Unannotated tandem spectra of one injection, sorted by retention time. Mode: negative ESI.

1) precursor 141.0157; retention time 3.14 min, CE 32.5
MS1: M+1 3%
STRONG [20-100%]: [59.012]

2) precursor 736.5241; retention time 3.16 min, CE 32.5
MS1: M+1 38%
STRONG [20-100%]: [61.987]
WEAK [0-20%]: [78.958,92.101,168.042,227.201,238.845,468.400,659.518,662.518]

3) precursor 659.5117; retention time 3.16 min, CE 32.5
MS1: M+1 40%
STRONG [20-100%]: [78.958,168.042,659.515]
WEAK [0-20%]: [91.888,92.098,92.103,123.134,186.965,624.275]

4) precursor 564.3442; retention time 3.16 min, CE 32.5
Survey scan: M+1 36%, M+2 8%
STRONG [20-100%]: [564.345]
WEAK [0-20%]: [60.014,87.872,92.101,283.134,408.817,479.075]

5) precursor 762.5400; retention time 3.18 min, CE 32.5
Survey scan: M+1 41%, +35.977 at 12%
STRONG [20-100%]: [61.987,78.958]
WEAK [0-20%]: [56.053,56.906,74.933,86.119,168.042,197.900,253.217,535.393,665.729]

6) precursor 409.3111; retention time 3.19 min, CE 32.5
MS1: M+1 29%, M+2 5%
STRONG [20-100%]: [409.311]
WEAK [0-20%]: [61.074,74.984,92.099,264.256]

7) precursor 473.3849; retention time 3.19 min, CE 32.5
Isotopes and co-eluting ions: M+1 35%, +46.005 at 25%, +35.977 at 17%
STRONG [20-100%]: [219.088,387.275,457.354,473.384]
WEAK [0-20%]: [62.052,62.055,63.073,89.947,174.210,243.122,274.097,441.651]

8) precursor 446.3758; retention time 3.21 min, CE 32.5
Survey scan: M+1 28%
STRONG [20-100%]: [163.075,177.092,446.377]
WEAK [0-20%]: [162.068,178.094,182.960]

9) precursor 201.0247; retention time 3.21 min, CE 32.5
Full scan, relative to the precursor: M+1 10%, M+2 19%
STRONG [20-100%]: [59.012]
WEAK [0-20%]: [71.032,77.083,92.101,99.924,147.033,157.035,201.024]

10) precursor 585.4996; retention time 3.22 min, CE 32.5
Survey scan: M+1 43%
STRONG [20-100%]: [101.071,325.323,367.332,585.499]
WEAK [0-20%]: [92.097,92.103,139.064,160.208,247.228,404.964]

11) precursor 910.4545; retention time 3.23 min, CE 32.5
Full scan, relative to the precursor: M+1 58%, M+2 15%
STRONG [20-100%]: [78.958,92.101,179.891,196.894,283.265,303.235,316.318,403.322]

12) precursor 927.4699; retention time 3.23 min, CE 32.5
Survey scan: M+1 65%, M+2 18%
STRONG [20-100%]: [92.102,152.995,283.266,291.970,788.988,885.079]

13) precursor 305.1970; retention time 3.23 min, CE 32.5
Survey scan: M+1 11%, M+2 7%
STRONG [20-100%]: [219.087,289.166,305.198]
WEAK [0-20%]: [59.044,87.962,92.098,188.899,263.914]

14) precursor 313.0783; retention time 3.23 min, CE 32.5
STRONG [20-100%]: [91.021]
WEAK [0-20%]: [61.454,67.117,70.229,82.640,173.902]

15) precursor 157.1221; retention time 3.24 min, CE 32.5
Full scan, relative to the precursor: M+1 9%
STRONG [20-100%]: [113.925,157.122]
WEAK [0-20%]: [55.029,57.033,58.045,59.012,83.049,92.102,97.064,98.938,113.059,113.096,129.072]

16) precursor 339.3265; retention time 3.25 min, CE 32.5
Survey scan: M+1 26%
STRONG [20-100%]: [339.326]
WEAK [0-20%]: [213.263]

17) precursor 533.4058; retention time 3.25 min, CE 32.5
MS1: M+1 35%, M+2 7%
STRONG [20-100%]: [59.012,473.386]
WEAK [0-20%]: [50.895,82.072,92.103,202.239,219.087,274.243,315.708,387.277,457.352,493.508]

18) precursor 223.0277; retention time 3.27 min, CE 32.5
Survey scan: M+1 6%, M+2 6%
STRONG [20-100%]: [223.028]
WEAK [0-20%]: [59.012,74.989,92.101,95.921,128.035,153.975]

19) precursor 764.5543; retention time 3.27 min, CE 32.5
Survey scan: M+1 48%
STRONG [20-100%]: [61.987,227.201,255.233]
WEAK [0-20%]: [59.012,78.957,80.962,92.100,163.995,168.042,169.046,170.046,183.153,301.219,333.363,524.919,602.254,652.711,687.544,689.552,690.555,760.645]

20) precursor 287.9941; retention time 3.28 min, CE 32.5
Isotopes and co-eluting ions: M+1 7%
STRONG [20-100%]: [59.012,92.099]
WEAK [0-20%]: [77.939,94.100,110.147,203.973,244.012,272.751]

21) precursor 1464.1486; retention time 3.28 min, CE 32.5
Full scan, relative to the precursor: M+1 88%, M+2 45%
STRONG [20-100%]: [168.042,687.545]
WEAK [0-20%]: [639.154,687.662]

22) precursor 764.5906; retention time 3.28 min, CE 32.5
STRONG [20-100%]: [61.987,227.201,255.233]
WEAK [0-20%]: [59.012,78.958,168.042,169.045,238.773,280.235,303.232,304.241,638.115,687.543,689.554,690.557]

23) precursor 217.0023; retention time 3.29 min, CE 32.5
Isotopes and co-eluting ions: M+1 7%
STRONG [20-100%]: [59.012,174.991]
WEAK [0-20%]: [107.011,132.981,193.096,217.003]

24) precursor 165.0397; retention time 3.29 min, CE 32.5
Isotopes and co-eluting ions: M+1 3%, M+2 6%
STRONG [20-100%]: [149.008]
WEAK [0-20%]: [74.989,91.021,92.097,92.103,93.000,121.028,165.040]

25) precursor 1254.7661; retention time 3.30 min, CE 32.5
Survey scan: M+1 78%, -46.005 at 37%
STRONG [20-100%]: [207.402,276.488,485.982,487.499,608.399]

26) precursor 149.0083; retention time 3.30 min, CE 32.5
STRONG [20-100%]: [149.008]
WEAK [0-20%]: [57.973,65.997,72.936,74.010,92.098,92.104,99.967]

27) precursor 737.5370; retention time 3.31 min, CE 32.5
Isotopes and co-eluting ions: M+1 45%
STRONG [20-100%]: [78.958,143.867,168.042,255.233,256.235,276.785,302.220,485.160,564.003,657.420,668.068,687.547]

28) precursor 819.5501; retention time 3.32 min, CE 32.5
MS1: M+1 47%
STRONG [20-100%]: [61.987,280.237]
WEAK [0-20%]: [59.012,69.878,78.957,92.101,122.000,137.015,137.070,168.042,197.126,255.233,256.236,257.239,258.242,279.233,281.239,282.243,450.055,745.545]

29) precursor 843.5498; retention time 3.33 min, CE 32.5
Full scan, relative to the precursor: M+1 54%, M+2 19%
STRONG [20-100%]: [61.987,279.234]
WEAK [0-20%]: [59.012,71.942,92.097,92.104,168.043,179.090,252.967,255.233,256.237,280.237,281.249,282.253,297.970,303.233,304.236,305.239,690.707]

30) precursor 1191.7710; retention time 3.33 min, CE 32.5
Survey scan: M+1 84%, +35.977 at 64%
STRONG [20-100%]: [83.013,92.099,173.021,201.187,205.159,221.155,231.175,275.166,277.181,451.796,453.962,551.853,556.806,607.399,618.721,649.594,697.429,915.595,969.624,1191.757]

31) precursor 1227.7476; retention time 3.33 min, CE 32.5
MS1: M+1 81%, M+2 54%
STRONG [20-100%]: [92.101,183.172,221.155,287.166,324.154,415.381,473.984,523.709,1177.455]

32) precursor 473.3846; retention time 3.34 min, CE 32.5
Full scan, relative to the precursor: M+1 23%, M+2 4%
STRONG [20-100%]: [219.087,387.276,457.354,473.385]
WEAK [0-20%]: [208.808,210.796,286.736,369.424]

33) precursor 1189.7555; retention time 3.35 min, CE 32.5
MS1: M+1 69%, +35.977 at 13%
STRONG [20-100%]: [91.983,92.101,142.859,217.087,336.167,359.758,470.575,1168.090]

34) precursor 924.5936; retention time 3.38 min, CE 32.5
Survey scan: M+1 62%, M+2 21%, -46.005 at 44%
STRONG [20-100%]: [87.990,141.016,237.088,313.380,416.795,422.066,496.352,796.736,878.242]

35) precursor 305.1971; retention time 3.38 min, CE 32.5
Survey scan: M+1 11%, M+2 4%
STRONG [20-100%]: [219.087,289.166,305.197]
WEAK [0-20%]: [73.049,92.097,92.102,199.901]

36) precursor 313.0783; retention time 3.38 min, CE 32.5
STRONG [20-100%]: [91.021,92.100]
WEAK [0-20%]: [55.023,74.989,83.023,126.862]

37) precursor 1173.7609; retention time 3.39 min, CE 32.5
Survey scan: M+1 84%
STRONG [20-100%]: [257.155,1173.764]
WEAK [0-20%]: [92.103,126.011,130.040,170.198,203.063,238.163,241.220,277.181,296.690,387.218,389.234,459.239,605.383,955.599]

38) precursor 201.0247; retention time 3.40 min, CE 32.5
STRONG [20-100%]: [59.012]
WEAK [0-20%]: [92.102,93.079,97.941,103.857,113.884,123.964,156.039,157.035,201.025]

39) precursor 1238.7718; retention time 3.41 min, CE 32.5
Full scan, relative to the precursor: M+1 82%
STRONG [20-100%]: [92.100]
WEAK [0-20%]: [107.079,222.087,531.408,625.608,825.117,953.363,1019.674,1045.189]

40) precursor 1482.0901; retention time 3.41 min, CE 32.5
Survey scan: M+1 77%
STRONG [20-100%]: [303.233]
WEAK [0-20%]: [136.018,722.514,1006.785,1114.823]

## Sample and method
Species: Homo sapiens
Acquired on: Thermo Q Exactive Orbitrap
Preparation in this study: 10 million reticulocytes extracted in cold MeOH:MeCN:H2O (5:3:2); UHPLC-MS on Thermo Q Exactive, positive and negative polarity, metabolomics and lipidomics; LipidSearch for lipids.
Material: cultured CD34+-derived reticulocytes
Method: lipidomics, negative mode
Extract: MeOH:MeCN:H2O (5:3:2)
Study: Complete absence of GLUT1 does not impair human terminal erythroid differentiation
